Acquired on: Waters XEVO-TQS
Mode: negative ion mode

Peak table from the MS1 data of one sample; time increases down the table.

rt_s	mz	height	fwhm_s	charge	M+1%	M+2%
396	297.050	4.2e6	32	-	-	-
396	131.174	3.9e6	16	-	-	-
396	130.982	3.9e6	16	-	-	-
396	131.046	3.7e6	13	-	-	-
396	297.114	3.6e6	66	-	-	-
396	338.597	3.5e6	45	-	-	-
396	338.725	3.4e6	47	-	-	-
396	125.348	3.3e6	66	-	-	-
396	136.872	3.2e6	40	-	-	-
396	230.471	3.1e6	16	-	-	-
396	325.665	2.8e6	24	-	-	-
396	196.924	2.4e6	18	-	-	-
396	297.434	2.0e6	18	-	-	-
399	325.153	1.1e7	26	-	-	-
399	310.877	9.8e6	29	-	-	-
399	223.621	9.0e6	29	-	-	-
399	311.326	7.3e6	26	-	-	-
399	126.052	7.0e6	37	-	-	-
399	125.860	6.9e6	126	-	-	-
399	325.409	6.0e6	26	-	-	-
399	132.902	5.5e6	18	-	-	-
399	325.473	5.5e6	21	-	-	-
399	338.917	5.4e6	21	-	-	-
399	339.045	4.8e6	32	-	-	-
399	225.477	4.5e6	18	-	-	-
399	225.541	4.4e6	53	-	-	-
399	221.572	4.2e6	21	-	-	-
399	312.094	4.1e6	34	-	-	-
399	231.303	4.1e6	13	-	-	-
399	325.601	3.8e6	21	-	-	-
399	311.518	3.6e6	26	-	-	-
399	311.582	3.6e6	26	-	-	-
399	313.054	3.2e6	42	-	-	-
399	221.252	3.2e6	50	-	-	-
399	301.403	3.1e6	34	-	-	-
399	134.695	3.1e6	40	-	-	-
399	134.503	3.0e6	29	-	-	-
399	325.857	2.9e6	21	-	-	-
399	132.774	2.9e6	50	-	-	-
399	196.860	2.8e6	18	-	-	-
